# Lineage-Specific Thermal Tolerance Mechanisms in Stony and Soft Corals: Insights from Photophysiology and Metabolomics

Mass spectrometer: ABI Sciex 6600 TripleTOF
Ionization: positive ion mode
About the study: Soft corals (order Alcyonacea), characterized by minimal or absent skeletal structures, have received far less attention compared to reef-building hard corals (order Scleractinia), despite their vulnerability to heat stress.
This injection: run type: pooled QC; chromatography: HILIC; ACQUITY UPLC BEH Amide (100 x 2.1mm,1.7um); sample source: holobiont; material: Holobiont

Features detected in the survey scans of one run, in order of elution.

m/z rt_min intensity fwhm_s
728.582 2.50 1.6e7 7
722.629 2.50 1.0e7 7
752.583 2.50 1.0e7 5
774.566 2.50 7.9e6 4
268.300 2.50 6.4e6 3
860.600 2.50 3.9e6 5
416.203 2.50 3.6e6 11
850.593 2.50 3.1e6 5
223.108 2.50 2.6e6 9
868.679 2.50 2.1e6 9
748.643 2.50 1.5e6 5
804.330 2.50 1.5e6 10
722.489 2.50 1.4e6 5
78.511 2.50 1.2e6 4
297.145 2.50 1.0e6 5
286.310 2.52 1.0e7 3
814.594 2.52 8.0e6 4
750.568 2.52 6.2e6 5
740.583 2.52 5.4e6 4
774.624 2.52 4.9e6 12
380.279 2.52 3.5e6 5
910.640 2.52 3.2e6 3
784.547 2.52 2.9e6 5
75.396 2.52 2.7e6 3
76.954 2.52 2.4e6 5
762.587 2.52 2.2e6 10
78.063 2.52 2.1e6 6
98.060 2.52 1.1e6 3
700.550 2.53 1.5e7 7
742.599 2.53 6.3e6 7
736.644 2.53 5.9e6 5
724.644 2.53 5.9e6 9
840.649 2.53 3.4e6 9
738.569 2.53 2.8e6 3
77.178 2.53 2.2e6 5
722.535 2.53 2.0e6 5
152.082 2.53 1.2e6 5
540.219 2.54 1.4e7 3
383.145 2.54 1.4e7 3
127.087 2.54 1.2e7 7
720.614 2.54 1.1e7 8
104.107 2.54 1.1e7 3
429.187 2.54 1.0e7 3
397.160 2.54 9.4e6 3
72.730 2.54 6.5e6 5
75.844 2.54 6.3e6 4
71.173 2.54 6.1e6 3
746.593 2.54 5.7e6 13
384.176 2.54 5.6e6 7
370.161 2.54 4.2e6 3
735.632 2.54 3.8e6 7
447.197 2.54 3.7e6 8
75.621 2.54 3.6e6 6
416.174 2.54 3.6e6 5
402.187 2.54 3.2e6 8
166.051 2.54 3.1e6 11
73.839 2.54 2.5e6 4
199.009 2.54 2.4e6 3
607.182 2.54 2.3e6 4
535.204 2.54 2.0e6 4
351.118 2.54 2.0e6 11
75.732 2.54 1.7e6 5
75.508 2.54 1.5e6 5
992.594 2.54 1.5e6 7
688.252 2.54 1.4e6 6
803.658 2.54 1.3e6 6
662.536 2.55 1.2e7 6
142.097 2.55 7.3e6 5
710.536 2.55 5.8e6 3
74.063 2.55 4.7e6 6
724.550 2.55 4.2e6 5
290.123 2.55 3.1e6 6
77.402 2.55 2.7e6 5
74.175 2.55 1.9e6 5
140.034 2.55 1.6e6 5
114.091 2.55 1.5e6 8
587.229 2.55 1.5e6 7
773.611 2.55 1.4e6 7
225.123 2.55 1.3e6 12
75.845 2.56 9.6e6 3
337.321 2.56 6.4e6 3
70.948 2.56 4.5e6 5
115.123 2.56 4.5e6 4
660.521 2.56 4.2e6 8
75.956 2.56 3.7e6 5
775.627 2.56 2.2e6 14
162.077 2.56 1.7e6 15
143.036 2.56 1.6e6 12
712.550 2.57 1.5e7 4
74.287 2.57 1.1e7 5
686.536 2.57 7.2e6 5
183.061 2.57 6.4e6 13
74.399 2.57 4.5e6 6
634.504 2.57 4.1e6 5
692.547 2.57 3.9e6 8
167.048 2.57 3.8e6 14
102.128 2.57 3.2e6 4
719.565 2.57 3.1e6 15
72.282 2.57 2.9e6 5
160.045 2.57 2.8e6 13
804.671 2.57 2.6e6 8
70.724 2.57 1.7e6 5
792.255 2.57 1.7e6 3
206.046 2.58 8.7e6 5
72.841 2.58 7.3e6 3
684.520 2.58 6.7e6 5
72.506 2.58 5.7e6 5
98.975 2.58 4.2e6 11
736.572 2.58 3.6e6 5
72.617 2.58 2.3e6 5
646.505 2.58 2.1e6 7
779.658 2.58 1.8e6 3
144.032 2.58 1.7e6 9
72.953 2.58 1.6e6 3
287.163 2.58 1.4e6 5
218.046 2.59 1.3e7 5
71.173 2.59 1.2e7 4
142.035 2.59 1.1e7 12
124.024 2.59 7.9e6 13
299.163 2.59 5.6e6 3
71.284 2.59 5.0e6 5
672.521 2.59 4.4e6 5
768.633 2.59 3.5e6 4
790.656 2.59 3.0e6 8
401.102 2.59 3.0e6 3
620.489 2.59 2.9e6 5
385.274 2.59 1.5e6 6
181.028 2.60 1.2e7 13
610.504 2.60 1.1e7 7
688.493 2.60 5.8e6 3
311.163 2.60 5.4e6 3
750.621 2.60 4.8e6 9
158.012 2.60 3.5e6 13
804.255 2.60 3.1e6 5
98.097 2.60 3.1e6 7
234.020 2.60 3.1e6 4
797.309 2.60 3.0e6 18
71.060 2.60 2.5e6 6
802.655 2.60 2.4e6 7
201.087 2.60 1.5e6 4
695.325 2.60 1.5e6 13
160.087 2.60 1.4e6 11
690.529 2.60 1.2e6 3
776.639 2.62 1.6e7 7
844.605 2.62 1.2e7 7
762.624 2.62 7.7e6 7
70.949 2.62 6.4e6 4
738.624 2.62 5.2e6 7
356.145 2.62 4.5e6 4
661.484 2.62 3.2e6 5
664.525 2.62 2.8e6 2
1002.615 2.62 2.8e6 5
740.603 2.62 2.6e6 4
792.578 2.62 2.2e6 9
413.102 2.62 2.0e6 3
830.588 2.62 2.0e6 5
790.618 2.62 1.2e6 21
636.499 2.63 1.4e7 3
89.060 2.63 1.1e7 3
458.177 2.63 6.5e6 4
133.086 2.63 6.1e6 3
760.608 2.63 2.8e6 11
662.418 2.63 2.3e6 3
846.613 2.63 1.8e6 5
364.269 2.64 1.3e7 3
310.222 2.64 8.0e6 3
988.599 2.64 4.8e6 5
686.476 2.64 2.9e6 3
70.384 2.64 2.1e6 3
361.274 2.64 2.1e6 4
647.467 2.64 2.0e6 3
201.164 2.64 1.8e6 5
345.242 2.64 1.8e6 3
183.117 2.64 1.4e6 5
285.221 2.65 6.0e6 6
257.190 2.65 4.1e6 7
712.573 2.65 3.3e6 3
615.441 2.65 3.2e6 5
582.452 2.65 3.2e6 3
752.639 2.65 2.7e6 7
995.514 2.65 2.6e6 5
161.132 2.65 2.5e6 6
493.280 2.65 2.0e6 7
168.081 2.65 1.4e6 3
105.070 2.65 1.1e6 4
132.102 2.66 6.6e6 6
732.577 2.66 5.8e6 9
617.456 2.66 5.4e6 4
990.615 2.66 4.8e6 3
267.211 2.66 4.1e6 5
997.528 2.66 3.7e6 4
239.179 2.66 2.9e6 7
70.608 2.66 2.7e6 4
621.452 2.66 2.6e6 4
173.133 2.66 2.1e6 9
744.579 2.66 2.0e6 13
171.117 2.66 2.0e6 7
754.655 2.66 1.7e6 5
108.512 2.66 1.7e6 3
495.295 2.66 1.5e6 3
